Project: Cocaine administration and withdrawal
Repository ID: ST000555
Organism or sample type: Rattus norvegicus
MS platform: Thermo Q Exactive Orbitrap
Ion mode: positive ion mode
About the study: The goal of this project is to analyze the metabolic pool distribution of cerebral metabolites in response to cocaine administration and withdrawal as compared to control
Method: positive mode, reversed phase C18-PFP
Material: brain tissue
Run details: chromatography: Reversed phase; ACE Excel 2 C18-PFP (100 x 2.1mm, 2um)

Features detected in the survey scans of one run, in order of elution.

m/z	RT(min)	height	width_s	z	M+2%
402.1	3.85	6.6e4	3	-	-
404.1	3.85	5.8e4	3	-	-
976.8	3.85	4.9e4	2	-	-
618.8	3.85	4.5e4	2	-	-
403.2	3.85	4.1e4	3	-	-
492.3	3.85	3.8e4	2	-	-
415.3	3.85	3.7e4	3	-	-
414.2	3.85	3.6e4	2	-	-
624.0	3.85	3.5e4	3	-	-
960.4	3.85	3.5e4	2	-	-
391.0	3.85	3.3e4	3	-	-
631.1	3.85	3.2e4	3	-	-
413.2	3.85	3.1e4	2	-	-
418.1	3.85	3.1e4	3	-	-
419.1	3.85	2.8e4	3	1	-
392.1	3.85	2.8e4	3	-	-
971.5	3.85	2.7e4	3	-	-
400.2	3.85	2.6e4	3	-	-
472.2	3.86	4.9e4	4	1	-
650.5	3.86	3.6e4	5	-	-
406.2	3.86	3.3e4	3	-	-
335.2	3.87	3.5e4	6	-	-
204.2	3.87	6.7e4	17	-	-
173.0	3.88	1.0e5	64	-	-
190.1	3.88	3.6e4	6	-	-
846.2	3.89	8.1e4	3	-	-
848.3	3.89	4.4e4	2	-	-
144.2	3.89	3.4e4	35	-	-
502.9	3.90	9.0e4	2	1	22
224.1	3.90	5.5e4	3	-	-
514.0	3.90	5.1e4	3	-	-
494.3	3.90	3.8e4	2	-	-
847.7	3.90	3.7e4	4	-	-
179.2	3.90	3.3e4	20	-	-
838.7	3.90	3.2e4	3	1	-
284.1	3.90	3.1e4	4	-	-
86.5	3.90	3.1e4	5	-	-
795.7	3.90	2.9e4	3	-	-
642.2	3.90	2.9e4	3	-	-
844.7	3.90	2.9e4	5	-	-
810.9	3.91	6.0e4	3	1	-
177.0	3.91	4.5e4	46	-	-
973.6	3.91	4.0e4	4	-	-
832.6	3.91	3.4e4	3	-	-
901.1	3.91	3.4e4	7	-	-
842.5	3.91	3.1e4	5	-	-
672.5	3.91	3.1e4	5	1	-
796.1	3.91	2.8e4	3	-	-
454.4	3.91	2.7e4	4	-	-
292.9	3.92	1.1e5	3	-	-
306.2	3.92	7.4e4	5	1	19
146.3	3.92	6.8e4	10	-	-
159.2	3.92	6.8e4	3	-	-
976.0	3.92	5.5e4	3	1	-
896.1	3.92	3.9e4	3	1	-
855.9	3.92	3.6e4	5	-	-
856.8	3.92	3.6e4	2	1	-
900.4	3.92	3.5e4	3	-	-
892.6	3.92	3.5e4	3	-	-
148.2	3.92	3.4e4	53	-	-
980.0	3.92	3.4e4	3	-	-
844.0	3.92	3.3e4	4	-	-
970.5	3.92	3.3e4	2	1	-
797.6	3.92	3.1e4	6	1	-
793.4	3.92	3.1e4	2	-	-
916.3	3.92	3.0e4	2	-	-
837.8	3.92	3.0e4	5	-	-
935.2	3.92	2.7e4	3	-	-
164.1	3.92	7.4e4	8	-	-
963.9	3.92	6.7e4	2	1	-
204.6	3.92	6.7e4	4	-	-
904.8	3.92	5.4e4	3	-	-
921.7	3.92	4.4e4	3	-	-
211.1	3.92	3.5e4	11	-	-
918.8	3.92	3.3e4	5	-	-
854.9	3.92	3.1e4	6	-	-
840.9	3.92	3.0e4	3	-	-
903.9	3.92	3.0e4	4	-	-
873.7	3.92	2.9e4	3	-	-
276.1	3.92	2.9e4	3	-	-
907.8	3.92	2.7e4	4	1	-
808.4	3.92	2.6e4	3	-	-
821.2	3.93	7.5e4	2	1	-
905.3	3.93	6.2e4	5	1	-
972.8	3.93	5.2e4	6	-	-
294.2	3.93	5.2e4	4	-	-
835.8	3.93	4.9e4	4	1	-
813.7	3.93	4.5e4	2	1	-
317.2	3.93	4.2e4	3	-	-
823.3	3.93	4.1e4	3	1	-
318.2	3.93	4.0e4	3	-	-
967.7	3.93	3.5e4	3	-	-
794.9	3.93	3.4e4	4	-	-
913.4	3.93	2.7e4	6	-	-
999.4	3.93	2.6e4	2	-	-
526.4	3.94	4.5e4	2	-	-
986.7	3.94	3.4e4	3	-	-
853.4	3.94	3.3e4	7	-	-
824.1	3.94	3.1e4	3	-	-
842.0	3.94	3.0e4	6	-	-
819.4	3.94	2.9e4	3	1	-
524.9	3.94	6.9e4	2	-	-
203.1	3.94	6.5e4	3	-	-
899.5	3.94	4.9e4	3	-	-
770.0	3.94	3.6e4	2	-	-
219.2	3.94	3.5e4	4	-	-
535.9	3.94	3.3e4	3	-	-
864.7	3.94	3.0e4	2	-	-
903.2	3.94	2.9e4	3	-	-
827.3	3.94	2.8e4	7	-	-
916.7	3.94	2.7e4	11	-	-
785.6	3.94	2.6e4	3	-	-
305.2	3.95	4.8e4	3	-	-
225.1	3.95	3.1e4	7	-	-
771.2	3.95	3.0e4	3	1	-
854.5	3.95	3.0e4	6	-	-
792.1	3.96	3.7e4	2	-	-
242.1	3.97	4.2e4	3	-	-
483.7	3.97	3.4e4	3	-	-
546.9	3.98	6.8e4	2	-	-
557.8	3.98	5.5e4	2	1	-
538.4	3.98	4.6e4	2	1	-
548.2	3.98	3.1e4	2	-	-
877.2	3.98	3.0e4	4	1	-
428.4	3.98	2.8e4	3	-	-
298.2	3.99	6.4e4	3	-	-
299.3	3.99	3.7e4	3	-	-
101.2	3.99	3.5e4	38	-	-
873.1	3.99	2.6e4	3	1	-
776.2	3.99	3.8e4	2	-	-
314.2	3.99	2.9e4	8	-	-
987.8	3.99	2.9e4	5	-	-
498.6	3.99	2.7e4	3	-	-
279.1	3.99	2.6e4	35	-	-
775.8	4.00	8.3e4	3	-	-
785.9	4.00	4.7e4	2	-	-
768.1	4.01	9.5e4	3	1	-
774.2	4.01	7.0e4	3	-	-
981.2	4.01	5.4e4	3	1	-
936.5	4.01	4.8e4	4	-	-
789.2	4.01	4.7e4	3	1	-
796.4	4.01	4.0e4	3	1	-
786.8	4.01	4.0e4	3	-	-
802.8	4.01	2.9e4	3	1	-
870.5	4.01	2.9e4	4	-	-
578.1	4.01	6.9e4	2	-	-
119.1	4.01	6.6e4	86	-	-
560.4	4.01	5.4e4	4	-	-
391.0	4.01	4.5e4	2	1	-
579.9	4.01	3.6e4	2	-	-
975.9	4.01	3.5e4	3	-	-
959.9	4.01	3.4e4	6	-	-
334.2	4.01	3.0e4	3	-	-
570.4	4.01	3.0e4	3	-	-
951.8	4.02	8.7e4	3	-	-
568.9	4.02	6.0e4	2	-	-
764.3	4.02	3.9e4	3	-	-
955.9	4.02	3.8e4	2	-	-
969.5	4.02	3.0e4	3	-	-
89.3	4.02	2.8e4	22	-	-
179.4	4.03	3.5e4	6	-	-
966.7	4.03	2.6e4	7	-	-
937.5	4.04	2.9e4	4	-	-
592.4	4.04	4.6e4	3	-	-
815.6	4.04	3.2e4	2	-	-
254.1	4.04	3.0e4	8	-	-
100.2	4.04	2.9e4	20	-	-
269.0	4.04	2.6e4	6	-	-
599.4	4.05	1.2e5	2	-	-
405.8	4.05	9.4e4	2	-	-
591.0	4.05	6.4e4	3	-	-
582.4	4.05	3.2e4	2	-	-
241.1	4.05	2.9e4	4	-	-
807.4	4.05	2.9e4	5	-	-
363.1	4.06	2.9e4	3	1	-
161.1	4.06	9.3e4	4	-	-
129.2	4.06	8.1e4	3	-	-
300.2	4.07	4.4e4	4	-	-
302.1	4.07	2.8e4	3	-	-
301.2	4.07	2.7e4	4	-	-
155.1	4.08	4.3e4	71	-	-
944.8	4.08	3.5e4	3	-	-
420.4	4.09	7.6e4	2	-	-
422.0	4.09	4.0e4	2	1	-
612.9	4.09	4.0e4	2	-	-
613.6	4.09	3.8e4	2	-	-
834.1	4.09	3.7e4	3	-	-
893.0	4.09	2.9e4	7	-	-
799.3	4.09	2.8e4	1	-	-
623.9	4.09	2.7e4	3	1	-
851.5	4.09	2.7e4	8	-	-
841.3	4.09	1.0e5	3	-	-
862.2	4.09	5.1e4	2	-	-
326.1	4.09	4.8e4	5	-	-
331.2	4.09	4.7e4	7	-	-
867.3	4.09	3.8e4	2	1	-
861.3	4.09	3.5e4	3	-	-
858.8	4.09	3.4e4	3	-	-
750.7	4.09	3.3e4	2	-	-
930.5	4.09	2.7e4	4	-	-
